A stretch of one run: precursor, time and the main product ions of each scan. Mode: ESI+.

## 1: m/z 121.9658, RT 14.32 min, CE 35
|Peak m/z|rel_int|
|---:|---:|
|52.268|99|
|62.571|91|
|85.360|100|
|94.065|97|

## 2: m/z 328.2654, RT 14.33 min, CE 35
|Peak m/z|rel_int|
|---:|---:|
|72.886|14|
|73.028|15|
|75.026|38|
|88.116|15|
|93.036|63|
|98.984|100|
|100.066|13|
|117.072|31|
|217.869|17|
|220.069|16|

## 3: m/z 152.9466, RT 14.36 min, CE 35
|Peak m/z|rel_int|
|---:|---:|
|53.038|58|
|102.021|100|
|107.000|71|
|108.044|59|
|130.016|55|
|135.091|49|

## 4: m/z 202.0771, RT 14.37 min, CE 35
|Peak m/z|rel_int|
|---:|---:|
|58.036|4|
|113.906|4|
|161.891|4|
|166.127|3|
|183.809|4|
|202.077|100|

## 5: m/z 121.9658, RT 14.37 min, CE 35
|Peak m/z|rel_int|
|---:|---:|
|80.049|57|
|83.917|63|
|93.057|73|
|94.065|100|
|107.094|67|

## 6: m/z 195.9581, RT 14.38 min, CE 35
|Peak m/z|rel_int|
|---:|---:|
|57.129|44|
|57.263|44|
|58.929|45|
|64.564|51|
|71.488|49|
|73.028|68|
|79.122|45|
|89.060|52|
|147.340|70|
|147.349|82|
|147.357|78|
|147.368|64|
|147.376|43|
|173.463|100|

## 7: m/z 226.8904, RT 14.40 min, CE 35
|Peak m/z|rel_int|
|---:|---:|
|77.112|27|
|100.112|100|
|108.945|28|
|122.955|26|
|124.896|28|

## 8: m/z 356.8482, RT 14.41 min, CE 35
|Peak m/z|rel_int|
|---:|---:|
|66.016|82|
|72.978|86|
|112.001|88|
|226.890|100|
|344.316|85|

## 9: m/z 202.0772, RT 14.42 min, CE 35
|Peak m/z|rel_int|
|---:|---:|
|62.060|4|
|64.936|3|
|102.091|3|
|111.122|3|
|151.102|3|
|202.077|100|

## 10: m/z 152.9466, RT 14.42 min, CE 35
|Peak m/z|rel_int|
|---:|---:|
|50.938|59|
|88.990|71|
|102.022|100|
|108.044|76|
|130.016|74|

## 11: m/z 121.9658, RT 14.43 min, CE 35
|Peak m/z|rel_int|
|---:|---:|
|62.929|83|
|69.913|76|
|79.012|72|
|80.049|100|
|93.057|85|
|107.035|83|

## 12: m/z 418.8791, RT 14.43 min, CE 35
|Peak m/z|rel_int|
|---:|---:|
|90.976|52|
|99.887|23|
|149.023|100|
|215.272|27|
|350.891|29|
|352.054|27|

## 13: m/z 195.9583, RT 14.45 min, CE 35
|Peak m/z|rel_int|
|---:|---:|
|61.787|32|
|68.812|33|
|69.130|31|
|70.259|31|
|90.920|34|
|147.338|35|
|147.347|60|
|147.356|76|
|147.365|51|
|147.374|47|
|163.764|31|
|164.421|32|
|173.461|100|
|176.794|32|

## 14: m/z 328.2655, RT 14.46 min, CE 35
|Peak m/z|rel_int|
|---:|---:|
|75.026|34|
|93.036|43|
|98.984|100|
|109.865|14|
|117.073|24|
|161.967|13|
|208.995|12|

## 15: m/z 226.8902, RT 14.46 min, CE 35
|Peak m/z|rel_int|
|---:|---:|
|54.944|29|
|66.074|28|
|84.069|29|
|93.069|28|
|100.112|100|
|194.142|26|
|199.846|32|

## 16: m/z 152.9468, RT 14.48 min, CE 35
|Peak m/z|rel_int|
|---:|---:|
|60.075|47|
|81.893|57|
|85.033|49|
|85.909|52|
|102.021|97|
|107.001|77|
|126.055|91|
|130.016|100|

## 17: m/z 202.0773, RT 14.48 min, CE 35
|Peak m/z|rel_int|
|---:|---:|
|54.927|3|
|56.903|3|
|143.006|3|
|183.109|4|
|202.077|100|

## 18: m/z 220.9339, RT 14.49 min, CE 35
|Peak m/z|rel_int|
|---:|---:|
|53.522|26|
|57.803|21|
|63.352|17|
|81.279|17|
|90.976|100|
|97.851|17|
|144.706|17|
|173.458|72|
|181.191|17|
|194.206|18|

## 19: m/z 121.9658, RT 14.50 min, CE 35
|Peak m/z|rel_int|
|---:|---:|
|70.044|78|
|94.065|100|
|108.860|89|

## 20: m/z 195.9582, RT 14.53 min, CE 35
|Peak m/z|rel_int|
|---:|---:|
|52.082|93|
|68.897|90|
|73.095|95|
|73.964|78|
|86.100|93|
|89.060|95|
|89.957|98|
|90.063|100|

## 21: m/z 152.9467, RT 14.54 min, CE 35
|Peak m/z|rel_int|
|---:|---:|
|55.132|57|
|58.164|54|
|88.990|73|
|91.320|68|
|107.001|83|
|124.539|75|
|130.016|100|
|142.198|62|
|148.765|62|

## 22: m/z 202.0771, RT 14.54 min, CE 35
|Peak m/z|rel_int|
|---:|---:|
|59.938|4|
|127.063|3|
|127.836|3|
|153.197|3|
|202.077|100|

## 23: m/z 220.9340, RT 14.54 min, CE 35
|Peak m/z|rel_int|
|---:|---:|
|60.328|17|
|61.476|18|
|80.236|21|
|90.976|100|
|136.343|17|
|138.990|18|
|140.475|18|
|150.582|21|
|173.456|30|
|173.464|96|
|179.347|19|
|192.948|22|
|195.475|18|
|211.373|19|

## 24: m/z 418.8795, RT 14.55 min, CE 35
|Peak m/z|rel_int|
|---:|---:|
|70.053|28|
|71.085|75|
|90.976|44|
|127.148|36|
|129.945|31|
|149.023|100|
|167.136|31|
|171.182|35|
|270.200|37|
|282.904|77|
|381.838|30|
|409.411|30|

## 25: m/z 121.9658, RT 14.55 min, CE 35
|Peak m/z|rel_int|
|---:|---:|
|62.929|69|
|80.049|71|
|88.055|59|
|93.057|100|
|107.967|52|

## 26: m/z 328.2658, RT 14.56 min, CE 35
|Peak m/z|rel_int|
|---:|---:|
|75.026|37|
|81.979|11|
|90.863|11|
|93.036|56|
|98.984|100|
|117.072|22|

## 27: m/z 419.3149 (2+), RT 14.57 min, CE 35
|Peak m/z|rel_int|
|---:|---:|
|149.023|100|
|152.050|30|
|173.456|52|
|173.464|100|
|221.312|29|
|226.905|28|
|268.939|30|
|282.904|76|
|287.961|32|
|287.995|31|
|350.893|50|
|359.164|33|
|508.019|31|
|813.916|36|

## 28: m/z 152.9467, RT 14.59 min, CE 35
|Peak m/z|rel_int|
|---:|---:|
|80.049|58|
|107.000|67|
|108.044|100|
|150.067|55|

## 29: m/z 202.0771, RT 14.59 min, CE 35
|Peak m/z|rel_int|
|---:|---:|
|54.924|3|
|67.954|3|
|85.028|3|
|121.126|3|
|138.923|3|
|140.015|3|
|157.861|3|
|202.077|100|

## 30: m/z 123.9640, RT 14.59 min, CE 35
|Peak m/z|rel_int|
|---:|---:|
|50.031|75|
|57.909|83|
|80.964|93|
|96.044|88|
|103.021|100|

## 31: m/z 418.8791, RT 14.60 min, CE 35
|Peak m/z|rel_int|
|---:|---:|
|71.085|35|
|72.976|19|
|74.095|18|
|79.889|21|
|90.976|33|
|93.912|16|
|94.036|25|
|96.072|18|
|139.021|20|
|149.023|100|
|282.904|39|
|292.982|19|
|338.337|18|
|376.076|20|

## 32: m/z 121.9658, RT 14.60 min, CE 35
|Peak m/z|rel_int|
|---:|---:|
|52.884|62|
|62.929|100|
|79.541|50|
|94.065|96|

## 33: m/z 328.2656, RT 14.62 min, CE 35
|Peak m/z|rel_int|
|---:|---:|
|61.897|12|
|64.042|11|
|75.026|38|
|75.075|12|
|89.059|27|
|93.036|44|
|98.984|100|
|117.073|24|
|118.120|11|
|239.172|11|

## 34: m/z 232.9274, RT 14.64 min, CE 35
|Peak m/z|rel_int|
|---:|---:|
|55.616|25|
|57.429|29|
|66.710|26|
|73.842|27|
|76.072|25|
|97.577|27|
|163.071|29|
|167.360|27|
|168.567|26|
|173.459|100|
|192.355|26|

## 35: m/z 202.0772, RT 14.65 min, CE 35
|Peak m/z|rel_int|
|---:|---:|
|53.596|4|
|55.584|3|
|89.387|3|
|169.796|4|
|173.461|15|
|202.077|100|

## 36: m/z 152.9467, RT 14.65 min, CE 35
|Peak m/z|rel_int|
|---:|---:|
|53.958|58|
|58.926|73|
|97.927|56|
|107.001|79|
|108.044|100|
|117.071|58|
|126.054|62|
|130.016|68|
|137.133|60|

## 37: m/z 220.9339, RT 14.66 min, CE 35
|Peak m/z|rel_int|
|---:|---:|
|81.028|15|
|85.995|18|
|90.976|100|
|106.077|19|
|146.136|16|

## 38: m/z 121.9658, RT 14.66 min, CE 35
|Peak m/z|rel_int|
|---:|---:|
|54.958|47|
|62.929|100|
|73.080|47|
|93.057|62|
|94.065|88|
|97.866|42|

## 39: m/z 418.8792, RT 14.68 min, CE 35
|Peak m/z|rel_int|
|---:|---:|
|71.085|58|
|82.903|24|
|90.976|40|
|92.073|29|
|149.023|100|
|282.904|28|
|350.892|46|
|388.305|30|

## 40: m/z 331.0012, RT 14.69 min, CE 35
|Peak m/z|rel_int|
|---:|---:|
|76.007|12|
|98.984|100|
|120.142|11|
|254.242|13|

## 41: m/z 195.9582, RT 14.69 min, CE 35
|Peak m/z|rel_int|
|---:|---:|
|97.805|34|
|131.814|29|
|145.338|30|
|147.339|43|
|147.349|51|
|147.359|100|
|147.367|40|
|147.377|43|
|151.028|30|
|167.466|32|
|169.885|31|
|173.464|41|
|184.003|31|

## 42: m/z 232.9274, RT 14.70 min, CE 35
|Peak m/z|rel_int|
|---:|---:|
|74.106|74|
|81.069|73|
|107.124|66|
|124.976|72|
|215.081|100|

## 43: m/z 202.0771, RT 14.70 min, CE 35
|Peak m/z|rel_int|
|---:|---:|
|56.029|3|
|56.952|3|
|68.074|3|
|71.052|3|
|73.929|3|
|80.933|4|
|102.091|4|
|159.117|3|
|164.001|3|
|172.089|3|
|176.100|4|
|202.077|100|

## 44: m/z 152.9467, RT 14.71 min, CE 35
|Peak m/z|rel_int|
|---:|---:|
|50.909|59|
|59.972|45|
|80.049|57|
|94.933|47|
|102.022|55|
|107.000|91|
|108.044|100|
|130.016|82|

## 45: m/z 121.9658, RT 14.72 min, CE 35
|Peak m/z|rel_int|
|---:|---:|
|62.929|100|
|90.014|59|
|93.057|72|
|94.065|59|
|100.049|55|
|105.069|63|
|113.084|57|

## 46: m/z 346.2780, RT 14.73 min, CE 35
|Peak m/z|rel_int|
|---:|---:|
|75.026|64|
|93.036|85|
|117.061|12|
|117.073|26|
|190.890|12|
|198.217|13|
|286.219|30|
|304.230|100|

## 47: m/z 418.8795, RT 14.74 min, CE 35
|Peak m/z|rel_int|
|---:|---:|
|71.085|36|
|79.098|27|
|90.976|40|
|116.044|24|
|149.023|100|
|239.019|26|
|282.903|32|
|350.893|46|

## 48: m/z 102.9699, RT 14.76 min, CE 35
|Peak m/z|rel_int|
|---:|---:|
|51.131|10|
|51.851|11|
|52.250|12|
|52.901|11|
|53.343|10|
|56.964|12|
|86.060|100|
|92.263|10|
|99.575|11|

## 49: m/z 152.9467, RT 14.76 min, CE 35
|Peak m/z|rel_int|
|---:|---:|
|62.989|52|
|70.892|47|
|105.926|48|
|108.044|100|
|125.070|71|
|130.016|96|

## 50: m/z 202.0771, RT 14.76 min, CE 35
|Peak m/z|rel_int|
|---:|---:|
|54.927|3|
|62.055|3|
|134.010|4|
|202.077|100|

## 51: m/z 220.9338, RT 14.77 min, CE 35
|Peak m/z|rel_int|
|---:|---:|
|60.466|25|
|68.736|41|
|90.976|100|
|120.752|28|
|173.460|74|
|212.460|33|

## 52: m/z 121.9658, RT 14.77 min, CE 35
|Peak m/z|rel_int|
|---:|---:|
|62.929|100|
|80.049|48|
|93.057|76|
|94.065|97|
|99.857|53|

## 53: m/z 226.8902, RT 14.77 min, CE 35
|Peak m/z|rel_int|
|---:|---:|
|55.054|39|
|65.011|29|
|83.085|31|
|100.111|100|
|104.965|29|
|180.895|39|

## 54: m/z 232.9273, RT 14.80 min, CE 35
|Peak m/z|rel_int|
|---:|---:|
|69.727|16|
|73.582|15|
|80.083|17|
|90.286|15|
|97.050|18|
|111.226|20|
|156.229|17|
|173.455|21|
|173.464|100|

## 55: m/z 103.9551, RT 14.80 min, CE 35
|Peak m/z|rel_int|
|---:|---:|
|58.065|65|
|60.081|38|
|62.929|100|

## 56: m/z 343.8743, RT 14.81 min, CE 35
|Peak m/z|rel_int|
|---:|---:|
|89.059|100|
|133.085|51|
|327.200|33|
|337.378|18|

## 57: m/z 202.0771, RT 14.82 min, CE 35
|Peak m/z|rel_int|
|---:|---:|
|53.253|3|
|61.851|3|
|69.626|4|
|74.165|3|
|76.591|4|
|83.547|4|
|106.824|4|
|109.572|3|
|113.096|4|
|134.703|3|
|158.271|3|
|173.461|10|
|197.348|4|
|202.077|100|

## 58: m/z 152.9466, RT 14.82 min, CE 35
|Peak m/z|rel_int|
|---:|---:|
|55.989|79|
|107.000|75|
|108.044|85|
|125.070|100|
|126.054|88|
|130.016|82|

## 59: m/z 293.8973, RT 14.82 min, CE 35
|Peak m/z|rel_int|
|---:|---:|
|66.941|86|
|91.953|97|
|129.027|85|
|129.878|95|
|237.062|100|
|286.046|82|
|290.933|83|

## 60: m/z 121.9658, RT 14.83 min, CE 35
|Peak m/z|rel_int|
|---:|---:|
|62.929|76|
|80.049|73|
|93.057|74|
|94.065|100|

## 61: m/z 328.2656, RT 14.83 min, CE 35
|Peak m/z|rel_int|
|---:|---:|
|59.068|14|
|75.026|39|
|89.059|21|
|93.036|60|
|98.984|100|
|117.072|40|
|148.115|16|
|174.085|19|
|190.139|17|
|201.138|15|
|283.174|27|

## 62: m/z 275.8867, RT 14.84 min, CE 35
|Peak m/z|rel_int|
|---:|---:|
|66.412|15|
|73.918|19|
|77.138|18|
|98.514|16|
|104.377|23|
|136.992|19|
|166.734|16|
|173.462|100|
|190.098|17|
|193.400|17|

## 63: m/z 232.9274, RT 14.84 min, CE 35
|Peak m/z|rel_int|
|---:|---:|
|60.044|94|
|117.974|94|
|123.981|100|
|157.004|92|
|205.244|89|

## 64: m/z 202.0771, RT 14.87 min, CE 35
|Peak m/z|rel_int|
|---:|---:|
|54.008|3|
|62.924|4|
|180.995|4|
|202.077|100|

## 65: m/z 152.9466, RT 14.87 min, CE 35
|Peak m/z|rel_int|
|---:|---:|
|64.027|50|
|69.048|52|
|102.022|53|
|107.000|100|
|108.044|94|
|125.070|51|
|126.054|92|
|130.017|80|

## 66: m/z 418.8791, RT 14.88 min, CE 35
|Peak m/z|rel_int|
|---:|---:|
|71.085|48|
|80.015|20|
|149.023|100|
|161.013|28|
|229.962|22|
|236.757|24|
|316.318|23|
|392.432|21|

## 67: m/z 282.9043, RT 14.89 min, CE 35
|Peak m/z|rel_int|
|---:|---:|
|88.097|51|
|89.060|100|
|184.869|45|
|239.852|40|

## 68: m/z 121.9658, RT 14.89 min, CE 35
|Peak m/z|rel_int|
|---:|---:|
|60.086|49|
|62.929|100|
|68.101|47|
|71.086|49|
|77.987|46|
|80.049|99|
|93.057|48|
|94.065|98|

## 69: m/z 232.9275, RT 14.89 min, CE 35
|Peak m/z|rel_int|
|---:|---:|
|63.050|100|
|112.080|99|
|171.155|89|
|184.148|90|

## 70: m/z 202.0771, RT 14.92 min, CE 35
|Peak m/z|rel_int|
|---:|---:|
|57.000|3|
|86.016|3|
|91.127|3|
|102.091|5|
|103.086|3|
|202.077|100|

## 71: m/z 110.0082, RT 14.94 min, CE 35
|Peak m/z|rel_int|
|---:|---:|
|57.049|67|
|82.065|90|
|105.003|100|

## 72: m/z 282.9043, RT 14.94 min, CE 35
|Peak m/z|rel_int|
|---:|---:|
|84.959|31|
|89.059|100|
|174.115|30|
|231.191|28|
|232.928|29|
|241.961|27|

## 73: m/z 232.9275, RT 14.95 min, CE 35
|Peak m/z|rel_int|
|---:|---:|
|54.126|28|
|55.506|24|
|82.423|27|
|92.483|27|
|124.982|31|
|131.345|23|
|138.298|26|
|142.335|26|
|148.966|29|
|152.006|26|
|169.624|27|
|173.456|100|
|173.466|74|

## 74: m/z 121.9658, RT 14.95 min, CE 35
|Peak m/z|rel_int|
|---:|---:|
|62.929|100|
|80.049|70|
|93.057|90|
|94.065|86|

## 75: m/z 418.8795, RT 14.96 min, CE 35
|Peak m/z|rel_int|
|---:|---:|
|71.085|38|
|74.886|36|
|79.870|30|
|89.111|32|
|90.976|34|
|93.065|37|
|149.023|100|
|282.903|37|
|402.950|34|

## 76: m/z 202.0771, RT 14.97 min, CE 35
|Peak m/z|rel_int|
|---:|---:|
|89.860|3|
|90.945|3|
|93.948|3|
|104.026|3|
|122.919|3|
|140.094|3|
|151.165|3|
|202.077|100|

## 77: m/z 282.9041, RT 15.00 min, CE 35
|Peak m/z|rel_int|
|---:|---:|
|67.985|27|
|80.893|25|
|89.059|100|
|94.133|30|

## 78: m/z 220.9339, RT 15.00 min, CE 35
|Peak m/z|rel_int|
|---:|---:|
|54.399|20|
|54.784|21|
|57.782|23|
|81.255|20|
|84.441|20|
|90.976|93|
|107.378|19|
|173.460|100|

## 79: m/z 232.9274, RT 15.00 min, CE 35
|Peak m/z|rel_int|
|---:|---:|
|56.876|22|
|62.944|23|
|69.128|24|
|82.245|25|
|107.821|25|
|155.533|21|
|158.647|20|
|159.973|21|
|161.041|24|
|173.459|100|
|185.428|27|
|199.416|24|

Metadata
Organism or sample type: Homo sapiens
Instrument: Obitrap ID-X Tribrid
This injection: method: HILIC, positive ESI, metabolomics; material: tibial bone; clinical group: deceased body donor; time: 2-10 days (fresh, pre-placement); decomposition stage: Fresh
Study: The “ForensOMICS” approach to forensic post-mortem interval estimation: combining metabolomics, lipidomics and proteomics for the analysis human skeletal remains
